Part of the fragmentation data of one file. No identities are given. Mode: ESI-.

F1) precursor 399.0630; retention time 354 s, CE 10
mz,intensity
195.0524,21
203.0020,999
212.0024,20

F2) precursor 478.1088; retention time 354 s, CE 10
mz,intensity
162.0228,22
195.0523,975
212.0023,108
281.1120,20
282.0477,999
282.1153,16
283.9323,77
398.9751,19
478.1073,35

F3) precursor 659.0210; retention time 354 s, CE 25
mz,intensity
136.9224,30
195.0524,94
212.0023,262
213.0056,17
251.0100,50
259.0403,45
260.0435,11
266.9522,17
266.9823,12
267.9600,999
269.0206,18
284.9929,15
313.9642,44
314.9719,263
331.9220,138
331.9734,17
332.9827,20
445.0013,168
446.0089,313
462.9582,146
463.0404,24
464.0447,29
659.0192,19

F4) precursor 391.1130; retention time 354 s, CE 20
mz,intensity
195.0520,999
196.0562,20

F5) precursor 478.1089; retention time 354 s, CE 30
mz,intensity
78.9858,140
113.0241,16
152.8949,35
153.0048,26
162.0229,164
180.0287,12
195.0523,999
196.0558,19
212.0023,123
267.9374,14
281.1121,16
282.0478,72
282.1155,21
283.0616,18
283.9323,42
291.9404,14
398.9745,48

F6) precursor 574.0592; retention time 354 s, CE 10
mz,intensity
195.0524,195
196.0563,17
203.0020,12
212.0024,448
213.0054,24
279.9898,5
339.0658,52
346.0543,15
377.1458,264
378.1489,108
574.0562,999

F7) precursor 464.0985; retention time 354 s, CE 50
mz,intensity
78.9576,14
79.9561,25
85.0281,14
96.9590,999
98.9545,15
113.0229,12
152.9163,10
254.8554,28
268.8326,22

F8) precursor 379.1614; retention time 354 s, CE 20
mz,intensity
96.9592,46
113.0235,9
243.8444,5
270.8279,5
379.1605,999

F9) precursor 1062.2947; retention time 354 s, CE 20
mz,intensity
87.0061,37
96.9577,698
216.9068,22
290.0859,111
308.0965,53
344.0634,37
388.0544,145
470.1495,109
493.1657,645
494.1693,65
673.2292,999
674.2316,171
964.3234,14
964.3291,15

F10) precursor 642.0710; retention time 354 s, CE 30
mz,intensity
195.0524,221
196.0558,11
212.0023,319
213.0055,12
251.0100,999
269.0206,391
303.0163,17
314.9719,687
332.9827,48
388.0326,55
401.0644,30
419.0743,16
428.0519,12
429.0591,118
437.0899,14
446.0091,357
446.0621,253
447.0697,372
463.0420,22
464.0445,35

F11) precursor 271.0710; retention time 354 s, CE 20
mz,intensity
116.0505,26
159.0927,31
203.0827,999
212.0024,85
213.0059,56
225.0647,292
271.0696,29

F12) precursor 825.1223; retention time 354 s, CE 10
mz,intensity
212.0021,18
408.0622,20
446.9941,999

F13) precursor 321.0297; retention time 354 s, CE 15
mz,intensity
156.8946,6
162.8388,7
174.9561,44
195.0525,31
241.0718,121
242.0212,14
283.9130,8
293.0234,8
321.0288,999

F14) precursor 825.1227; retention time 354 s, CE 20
mz,intensity
212.0023,468
446.9941,999

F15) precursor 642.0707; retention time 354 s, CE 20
mz,intensity
195.0524,98
212.0023,386
213.0054,21
213.9979,16
251.0099,80
269.0207,60
314.9719,576
332.9826,93
388.0330,36
401.0647,17
429.0599,35
437.0903,18
446.0091,999
446.0607,191
446.9940,25
447.0695,165
464.0456,22
509.0157,26
562.1124,60
642.0678,373

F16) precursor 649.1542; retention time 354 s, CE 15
mz,intensity
212.0023,16
324.0726,999

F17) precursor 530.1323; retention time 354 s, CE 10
mz,intensity
96.9592,30
410.1813,12
450.7109,10
530.1311,999

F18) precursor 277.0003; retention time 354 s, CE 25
mz,intensity
96.9594,999
113.0602,11
121.0289,14
127.1122,22
134.0367,47
147.0479,19
157.0500,90

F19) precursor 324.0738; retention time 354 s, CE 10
mz,intensity
113.0242,100
114.0276,63
175.0242,51
193.0354,871
194.0389,691
195.0525,999
212.0025,71
213.0054,91
233.9844,62
234.9880,177
297.0154,51

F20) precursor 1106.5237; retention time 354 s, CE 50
mz,intensity
59.0109,86
87.0058,130
87.0535,114
88.0378,716
96.9574,178
98.0220,145
98.0583,71
100.0377,119
127.0487,259
137.0695,235
141.0644,253
142.0482,190
144.0751,221
158.0910,536
159.0750,370
180.0754,999
198.0857,119
215.1127,130
239.1491,88
241.1646,165
269.1232,203
279.1802,75
287.1340,192
296.2072,83
314.2171,80
323.1703,132
385.2550,168
429.2446,97

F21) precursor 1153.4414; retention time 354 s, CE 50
mz,intensity
96.0066,309
96.9577,238
99.0174,180
109.0383,215
110.0222,937
113.0332,406
123.0541,164
124.0379,204
127.0489,878
128.0328,999
129.0645,440
141.0644,170
153.0282,313
167.0437,377
169.0595,785
170.0552,164
183.0752,165
184.0703,397
185.0543,278
186.0861,755
187.0700,262
224.0652,267
225.0969,165
226.0810,255
243.1078,404
283.1028,177
297.1180,207
315.1294,184

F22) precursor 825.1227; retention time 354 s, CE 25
mz,intensity
212.0023,999
446.9941,421

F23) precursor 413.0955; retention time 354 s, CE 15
mz,intensity
195.0524,999
196.0564,23
322.9950,11
413.0938,418

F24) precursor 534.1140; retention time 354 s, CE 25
mz,intensity
96.9590,999
248.8462,12
290.0874,13

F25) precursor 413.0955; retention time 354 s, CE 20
mz,intensity
195.0524,999
196.0565,17
413.0935,65

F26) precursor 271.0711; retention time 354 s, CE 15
mz,intensity
203.0023,12
203.0827,999
212.0025,94
213.0061,60
213.9978,13
225.0648,390
271.0702,224

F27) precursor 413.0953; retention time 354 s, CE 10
mz,intensity
195.0524,330
196.0562,9
217.0177,7
322.9949,12
413.0939,999

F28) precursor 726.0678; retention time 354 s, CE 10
mz,intensity
96.9586,31
194.9261,20
216.9083,999
314.8760,600
314.9457,16
315.8748,12

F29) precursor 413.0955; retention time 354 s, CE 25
mz,intensity
195.0524,999
196.0565,15

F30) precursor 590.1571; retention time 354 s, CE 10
mz,intensity
212.0023,999
590.1519,12

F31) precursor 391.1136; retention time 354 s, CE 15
mz,intensity
195.0523,999

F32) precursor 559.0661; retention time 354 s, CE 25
mz,intensity
212.0023,999

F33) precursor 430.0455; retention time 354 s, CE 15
mz,intensity
195.0524,999
212.0024,337
430.0444,612

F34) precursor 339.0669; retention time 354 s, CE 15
mz,intensity
259.1092,12
339.0659,999

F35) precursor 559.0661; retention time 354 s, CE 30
mz,intensity
79.9572,11
80.9651,22
212.0024,999

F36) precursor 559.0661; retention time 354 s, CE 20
mz,intensity
212.0023,999
559.0637,17

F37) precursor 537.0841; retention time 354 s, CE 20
mz,intensity
212.0023,999
341.0623,17

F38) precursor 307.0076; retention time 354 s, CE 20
mz,intensity
124.0073,7
195.0523,12
217.0344,13
288.9962,12
307.0067,999

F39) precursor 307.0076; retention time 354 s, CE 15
mz,intensity
113.0243,5
195.0524,9
216.9305,6
217.0344,13
307.0067,999

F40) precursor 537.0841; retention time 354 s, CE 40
mz,intensity
79.9572,119
80.9651,155
132.0454,48
195.0524,17
212.0024,999
259.1090,13
341.0612,17

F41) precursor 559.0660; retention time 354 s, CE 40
mz,intensity
79.9573,90
80.9651,139
132.0454,35
195.0525,13
212.0024,999

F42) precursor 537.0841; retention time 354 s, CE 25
mz,intensity
79.9572,13
80.9651,12
195.0523,11
212.0023,999
341.0607,16

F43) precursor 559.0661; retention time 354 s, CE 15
mz,intensity
212.0024,999
559.0640,115

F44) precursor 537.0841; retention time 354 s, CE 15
mz,intensity
212.0023,999
341.0617,17

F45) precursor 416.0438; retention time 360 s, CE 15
mz,intensity
203.0021,16
212.0024,999
213.0060,12
233.9844,13
416.0427,350

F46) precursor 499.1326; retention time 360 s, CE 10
mz,intensity
96.9593,12
195.0517,999
196.0557,48
303.0718,60
499.1324,26

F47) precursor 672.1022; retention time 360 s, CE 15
mz,intensity
212.0024,999
291.9593,122
346.0549,26
347.0578,20
425.0121,26
446.9940,26

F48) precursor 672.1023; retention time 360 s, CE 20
mz,intensity
212.0024,999
291.9594,41
346.0550,26
347.0581,21
446.9943,19

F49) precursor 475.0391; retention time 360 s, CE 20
mz,intensity
96.9590,999
113.0233,12
175.0237,12
179.0564,73
294.9737,27
299.0060,94
354.8197,10
355.0889,225
356.0918,24
376.8017,16
438.9857,19
475.0383,500

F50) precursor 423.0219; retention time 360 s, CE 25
mz,intensity
96.9591,999
113.0234,33
303.0716,67

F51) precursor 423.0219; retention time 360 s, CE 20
mz,intensity
96.9591,999
113.0234,13
303.0716,76
423.0215,61

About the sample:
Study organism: Homo sapiens
Project: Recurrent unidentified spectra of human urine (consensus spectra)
